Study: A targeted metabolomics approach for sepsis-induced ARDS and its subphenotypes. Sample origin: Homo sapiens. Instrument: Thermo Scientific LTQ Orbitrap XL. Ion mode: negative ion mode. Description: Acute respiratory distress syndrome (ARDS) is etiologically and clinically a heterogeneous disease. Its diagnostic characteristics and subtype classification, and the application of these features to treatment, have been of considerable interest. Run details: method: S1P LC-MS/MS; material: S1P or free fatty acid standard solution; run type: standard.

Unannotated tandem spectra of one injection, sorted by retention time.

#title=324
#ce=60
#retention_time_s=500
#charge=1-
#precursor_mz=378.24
mass       rel_int
66.05      4
77.20      4
77.21      4
77.22      4
78.96      40
93.41      4
93.42      4
93.43      4
101.39     4
105.69     6
115.31     5
115.34     7
115.36     5
145.95     4
145.98     7
174.96     52
244.96     6
311.17     8
373.69     3
378.24     100

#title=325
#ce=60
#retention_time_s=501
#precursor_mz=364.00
mass       rel_int
66.05      10
77.21      9
78.96      21
92.93      24
93.42      13
93.43      10
100.00     10
101.39     9
102.96     18
105.69     9
105.69     18
115.33     12
115.34     16
115.34     11
115.35     9
115.36     10
145.97     10
145.98     17
158.98     32
164.93     11
244.96     10
297.15     9
307.12     100
349.17     58
364.22     51

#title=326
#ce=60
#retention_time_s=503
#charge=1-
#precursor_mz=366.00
mass       rel_int
66.05      10
77.20      10
77.22      9
78.96      33
92.93      21
93.41      10
93.43      12
93.44      9
94.93      15
101.42     9
102.96     20
105.68     9
105.70     17
115.32     11
115.34     16
115.35     11
145.95     10
145.97     17
146.00     10
190.66     8
228.90     9
307.12     100
349.17     54
364.22     48
366.24     45

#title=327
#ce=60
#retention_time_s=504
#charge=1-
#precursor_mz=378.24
mass       rel_int
77.21      4
77.21      4
77.22      4
78.96      41
93.41      4
93.42      4
93.43      4
93.44      4
104.95     6
105.70     6
105.71     4
115.32     4
115.34     6
115.36     5
145.94     4
145.97     6
146.00     4
168.99     5
174.96     50
311.17     7
373.69     5
378.24     100

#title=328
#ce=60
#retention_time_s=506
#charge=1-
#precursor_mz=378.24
mass       rel_int
66.05      4
77.20      3
77.21      4
77.22      4
78.96      49
93.43      4
93.44      4
101.41     3
101.42     3
105.70     5
115.32     4
115.32     4
115.33     5
115.34     6
115.36     4
145.97     6
145.98     5
174.96     54
244.96     8
311.17     7
373.70     4
378.24     100

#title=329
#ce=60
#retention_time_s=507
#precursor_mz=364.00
mass       rel_int
66.05      10
77.21      15
77.22      11
78.96      19
92.93      24
93.41      11
93.43      15
93.44      11
101.40     12
101.42     10
102.96     16
105.70     20
105.72     10
115.32     13
115.34     22
115.36     14
145.97     23
146.00     12
158.98     36
164.93     17
190.67     11
307.12     100
349.17     58
364.22     58

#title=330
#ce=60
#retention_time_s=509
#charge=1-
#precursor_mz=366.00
mass       rel_int
77.21      10
77.22      14
77.23      13
78.96      30
92.93      23
93.43      15
93.45      13
94.93      12
101.40     11
101.43     10
102.96     18
105.69     12
105.71     20
105.73     12
115.33     15
115.35     23
115.37     16
145.96     12
145.99     21
146.02     13
190.69     10
307.12     100
349.17     53
364.22     45
366.24     46

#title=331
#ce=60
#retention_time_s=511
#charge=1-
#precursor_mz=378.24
mass       rel_int
77.21      4
78.96      40
93.43      5
93.45      5
101.40     4
104.95     5
105.70     6
115.34     6
145.98     6
174.96     49
311.17     9
373.72     4
378.24     100

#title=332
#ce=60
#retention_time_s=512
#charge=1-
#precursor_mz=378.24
mass       rel_int
66.05      3
77.22      6
77.23      5
78.96      47
93.42      5
93.43      6
93.45      5
100.00     3
101.40     5
101.43     4
105.70     7
105.72     4
115.33     5
115.35     8
115.37     6
145.96     5
145.99     8
146.02     5
174.96     56
190.68     4
244.96     8
311.17     6
373.73     4
378.24     100

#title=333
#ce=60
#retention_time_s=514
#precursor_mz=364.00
mass       rel_int
66.05      9
77.20      14
77.22      14
77.23      14
78.96      17
92.93      24
93.41      15
93.43      18
93.45      15
101.40     15
101.43     14
102.96     13
105.70     20
105.72     13
108.03     9
115.31     12
115.32     17
115.35     25
115.37     19
145.95     14
145.98     20
146.02     14
158.98     39
164.93     13
190.67     10
307.12     100
349.17     58
364.22     55

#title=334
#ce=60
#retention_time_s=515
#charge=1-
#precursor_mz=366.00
mass       rel_int
66.05      10
77.20      16
77.21      18
77.22      18
78.96      30
86.35      11
92.93      21
93.41      15
93.43      20
93.44      14
94.93      18
101.40     17
101.42     14
102.96     20
105.69     12
105.70     23
105.71     12
115.32     18
115.34     26
115.36     19
145.95     14
145.98     23
307.12     100
349.17     57
364.22     50
366.24     49

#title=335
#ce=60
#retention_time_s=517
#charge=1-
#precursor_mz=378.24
mass       rel_int
66.05      4
77.21      4
77.22      5
78.96      40
93.43      5
93.45      4
101.41     3
104.95     6
105.71     7
105.72     3
115.33     5
115.35     6
115.37     5
145.96     4
145.99     7
146.02     4
168.99     4
174.96     48
242.94     3
311.17     7
373.73     4
378.24     100

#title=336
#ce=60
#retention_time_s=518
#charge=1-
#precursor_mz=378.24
mass       rel_int
66.05      4
77.20      4
77.22      5
77.23      4
78.96      45
93.43      5
93.45      4
101.41     4
105.70     6
105.72     3
115.33     4
115.35     6
115.37     4
145.99     6
174.96     56
244.96     9
311.17     8
373.72     4
378.24     100

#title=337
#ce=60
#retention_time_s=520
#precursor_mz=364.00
mass       rel_int
66.05      9
77.21      11
77.21      13
77.23      14
78.96      17
92.93      22
93.42      13
93.43      16
93.45      14
100.00     9
101.41     13
102.96     20
105.70     20
105.72     11
115.33     15
115.35     21
115.37     17
145.96     10
145.99     21
146.02     13
158.98     36
164.93     10
190.68     9
244.96     9
307.12     100
349.17     56
364.23     50

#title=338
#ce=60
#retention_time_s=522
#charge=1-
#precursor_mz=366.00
mass       rel_int
77.21      11
77.22      9
78.96      25
92.93      21
93.43      10
93.44      9
94.93      12
100.00     8
101.39     9
101.41     9
102.96     22
105.69     9
105.70     17
115.34     15
115.36     12
145.98     14
307.12     100
308.12     11
349.17     64
364.22     43
366.24     50

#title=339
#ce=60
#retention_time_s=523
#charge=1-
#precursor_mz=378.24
mass       rel_int
66.05      4
77.21      5
77.23      5
78.96      40
86.35      3
93.41      4
93.43      6
93.44      5
100.00     4
101.39     5
101.42     4
104.95     7
105.70     7
115.32     5
115.34     8
115.37     6
145.98     7
146.01     5
168.99     5
174.96     51
311.17     6
373.71     4
378.24     100

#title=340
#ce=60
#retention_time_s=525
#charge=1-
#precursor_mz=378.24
mass       rel_int
66.05      4
77.20      4
77.21      5
77.21      4
77.22      5
78.96      46
86.35      3
93.42      6
93.44      5
100.00     4
101.40     4
105.70     7
115.32     6
115.34     4
115.34     8
115.36     6
145.95     4
145.98     9
174.96     59
190.67     4
244.96     10
311.17     6
373.71     4
378.24     100

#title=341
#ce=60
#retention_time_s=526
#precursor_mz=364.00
mass       rel_int
77.21      10
77.22      12
77.23      9
78.96      16
86.36      10
92.93      22
93.44      13
93.45      12
102.96     15
105.69     10
105.71     18
105.72     9
115.33     11
115.35     11
115.35     19
115.37     13
145.99     18
158.98     36
164.93     16
166.92     9
190.68     9
228.90     9
244.96     9
307.12     100
349.17     62
364.23     53

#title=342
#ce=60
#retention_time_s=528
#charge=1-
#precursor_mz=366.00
mass       rel_int
77.20      11
77.21      14
77.22      13
78.96      33
92.93      16
93.41      12
93.43      14
93.44      14
94.93      12
101.39     13
101.42     12
102.96     21
105.70     18
105.72     11
115.32     15
115.34     21
115.36     15
145.95     11
145.98     21
146.01     13
307.12     100
308.12     11
349.17     54
364.23     47
366.24     44

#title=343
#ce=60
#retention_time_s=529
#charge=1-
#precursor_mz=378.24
mass       rel_int
66.05      3
77.22      4
77.22      3
77.23      3
78.96      37
93.43      4
96.88      3
100.00     3
104.95     6
105.70     7
105.71     3
108.03     3
115.32     4
115.34     6
115.35     3
115.36     5
145.95     3
145.98     7
146.01     3
174.96     49
242.94     3
311.17     5
373.71     3
378.24     100

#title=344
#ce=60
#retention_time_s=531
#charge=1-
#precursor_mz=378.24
mass       rel_int
66.05      4
77.22      5
77.23      5
78.96      45
93.44      5
100.00     4
101.42     4
105.70     6
115.33     5
115.35     7
115.37     5
145.99     6
174.96     58
244.96     9
311.17     8
373.73     4
378.24     100

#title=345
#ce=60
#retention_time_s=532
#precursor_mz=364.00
mass       rel_int
66.05      9
77.21      11
77.22      10
77.23      11
78.96      17
92.93      24
93.42      10
93.43      12
93.45      9
101.40     11
101.43     10
102.96     13
105.71     15
105.72     9
115.33     12
115.35     16
115.37     14
145.96     9
145.99     15
146.02     11
158.98     34
164.93     11
244.96     9
307.12     100
349.17     62
364.22     45

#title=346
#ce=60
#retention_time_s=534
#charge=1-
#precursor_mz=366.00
mass       rel_int
66.05      9
77.21      9
77.23      10
78.96      32
92.93      19
93.42      9
93.43      11
93.45      10
93.45      11
94.93      15
101.40     10
101.42     10
102.96     18
105.71     15
115.33     10
115.34     9
115.35     13
115.37     11
145.99     16
146.01     10
307.12     100
349.17     57
364.23     43
366.24     52

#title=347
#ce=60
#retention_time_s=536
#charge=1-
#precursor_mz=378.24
mass       rel_int
66.05      3
77.22      5
77.23      4
77.23      4
78.96      38
86.36      3
93.43      5
93.45      4
100.00     3
101.41     3
104.95     5
105.69     4
105.71     7
108.03     3
115.33     5
115.35     4
115.35     7
115.37     4
145.96     4
145.99     8
146.02     4
168.99     4
174.96     47
190.68     3
311.17     7
373.74     4
378.24     100

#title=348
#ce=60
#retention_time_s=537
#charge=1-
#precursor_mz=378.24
mass       rel_int
66.05      4
77.21      5
77.21      4
77.22      5
78.96      46
93.43      5
93.44      4
101.39     4
105.70     7
115.33     5
115.34     7
115.36     5
145.96     4
145.98     7
146.01     4
174.96     64
244.96     10
311.17     6
373.71     5
378.24     100

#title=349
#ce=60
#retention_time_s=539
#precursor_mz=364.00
mass       rel_int
66.05      11
77.20      12
77.22      16
77.22      11
78.96      16
86.36      11
92.93      24
93.43      15
93.44      11
100.00     10
101.40     13
101.42     12
102.96     19
105.70     20
105.72     10
115.33     13
115.35     23
115.37     12
145.96     13
145.98     21
158.98     41
164.93     13
166.92     11
307.12     100
349.17     60
364.22     50

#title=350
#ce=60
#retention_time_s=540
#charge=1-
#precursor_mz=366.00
mass       rel_int
66.05      9
77.20      10
77.21      13
77.22      11
78.96      28
86.35      9
92.93      19
93.41      11
93.43      15
93.44      13
94.93      12
101.39     10
101.41     9
102.96     18
105.70     20
105.71     11
115.32     14
115.34     19
115.36     15
145.98     20
146.01     10
190.67     11
307.12     100
308.12     10
349.17     67
364.23     46
366.24     47

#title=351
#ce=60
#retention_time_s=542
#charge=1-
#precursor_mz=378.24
mass       rel_int
66.05      4
77.21      4
77.21      7
77.22      5
78.96      41
86.35      4
93.41      4
93.43      7
93.44      5
101.40     5
101.42     4
104.95     6
105.70     8
115.32     5
115.34     9
115.36     5
145.95     4
145.98     9
168.99     5
174.96     54
190.67     4
311.17     7
373.71     4
378.24     100

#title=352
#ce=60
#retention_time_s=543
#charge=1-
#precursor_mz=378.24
mass       rel_int
77.20      5
77.21      7
77.22      6
78.96      48
93.41      5
93.42      6
93.43      5
101.39     5
101.42     4
105.69     7
115.31     6
115.34     9
115.36     6
145.97     8
174.96     58
244.96     9
311.17     8
373.69     4
378.24     100

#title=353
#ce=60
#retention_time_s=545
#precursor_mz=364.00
mass       rel_int
66.05      10
77.20      12
77.21      12
77.22      11
78.96      20
92.93      17
93.41      12
93.42      13
93.43      10
101.39     10
102.96     18
105.69     20
105.72     13
115.32     16
115.33     15
115.34     19
115.36     17
145.95     12
145.98     21
146.00     11
158.98     39
164.93     12
307.12     100
349.17     66
364.22     54

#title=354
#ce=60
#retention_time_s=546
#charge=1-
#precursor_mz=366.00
mass       rel_int
66.05      9
77.22      11
77.23      10
78.96      27
92.93      19
93.43      13
93.45      9
94.93      12
100.00     8
101.40     10
101.43     9
102.96     22
105.70     9
105.71     17
105.73     10
115.33     11
115.35     18
115.38     13
145.96     10
146.00     18
146.03     11
190.69     8
307.12     100
308.12     10
349.17     62
364.22     42
366.24     39

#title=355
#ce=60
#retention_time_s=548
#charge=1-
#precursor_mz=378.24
mass       rel_int
66.05      4
77.20      5
77.21      6
77.22      6
78.96      41
86.35      4
93.41      5
93.43      7
93.44      5
101.40     6
101.43     5
104.95     5
105.68     4
105.70     9
105.72     5
115.32     6
115.34     8
115.36     7
145.95     5
145.98     8
146.01     5
168.99     6
174.96     55
190.67     4
311.17     5
373.71     4
378.24     100

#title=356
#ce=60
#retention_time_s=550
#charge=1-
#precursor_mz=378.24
mass       rel_int
66.05      4
77.21      4
77.22      4
77.23      5
78.96      45
93.42      5
93.43      4
93.45      5
101.40     5
105.69     5
105.70     7
105.72     4
115.33     6
115.35     7
115.37     6
145.97     4
145.99     7
146.02     5
174.96     60
244.96     9
311.17     6
373.73     5
378.24     100

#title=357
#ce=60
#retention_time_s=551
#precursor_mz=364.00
mass       rel_int
66.05      9
77.22      10
78.96      17
92.93      22
93.43      12
100.00     9
101.40     9
102.96     16
105.70     9
105.71     11
105.71     13
115.33     11
115.35     14
115.35     11
115.36     8
115.37     10
115.38     11
145.99     11
145.99     13
146.00     9
146.03     10
158.98     36
164.93     10
228.90     10
307.12     100
349.17     57
364.22     45

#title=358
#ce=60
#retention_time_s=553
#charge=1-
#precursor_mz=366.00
mass       rel_int
77.20      12
77.21      15
77.23      14
78.96      29
92.93      22
93.42      13
93.43      17
93.45      12
94.92      11
101.40     14
101.43     12
102.96     24
105.71     21
105.72     12
115.33     14
115.35     21
115.37     16
145.96     13
145.99     20
146.02     13
307.12     100
308.12     12
349.17     56
364.22     48
366.24     42

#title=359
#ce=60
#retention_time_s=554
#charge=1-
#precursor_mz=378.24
mass       rel_int
77.21      5
77.22      6
77.23      6
78.96      39
93.42      5
93.44      7
93.45      5
101.41     5
101.43     5
104.95     7
105.69     4
105.71     8
115.33     6
115.35     8
115.37     7
145.97     5
145.99     8
146.02     5
168.99     6
174.96     54
311.17     7
373.74     4
378.24     100

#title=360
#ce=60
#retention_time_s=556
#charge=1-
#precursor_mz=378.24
mass       rel_int
66.05      4
77.22      5
78.96      43
93.42      4
93.44      5
100.00     4
101.40     4
101.41     4
105.71     7
115.33     4
115.35     7
115.37     5
145.97     4
145.99     8
146.02     4
174.96     60
244.96     11
311.17     6
373.73     4
378.24     100

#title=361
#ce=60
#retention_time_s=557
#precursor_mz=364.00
mass       rel_int
77.20      16
77.21      17
77.23      19
78.96      17
92.93      23
93.41      15
93.43      18
93.44      17
101.40     17
101.43     15
102.96     14
105.68     14
105.70     20
105.72     14
115.32     18
115.34     23
115.37     20
145.96     15
145.98     23
146.01     15
158.98     42
164.93     14
307.12     100
349.17     65
364.23     53

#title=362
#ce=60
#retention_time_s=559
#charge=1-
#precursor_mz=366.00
mass       rel_int
66.05      10
77.21      10
77.22      9
78.96      29
92.93      17
93.43      10
93.44      10
94.93      11
100.00     8
101.39     10
102.96     18
105.70     12
105.71     11
115.33     11
115.35     13
115.35     11
115.37     10
115.37     10
145.99     13
145.99     11
146.00     8
307.12     100
349.17     58
364.23     41
366.24     39

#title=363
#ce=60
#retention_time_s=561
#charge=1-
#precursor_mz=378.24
mass       rel_int
66.05      4
77.20      4
77.21      4
77.23      4
78.96      38
93.41      4
93.43      4
93.43      4
93.44      4
100.00     4
104.95     7
105.70     4
105.70     5
108.03     4
115.32     5
115.34     5
115.34     6
115.36     4
115.36     5
145.97     4
145.98     6
168.99     4
174.96     58
311.17     7
378.24     100
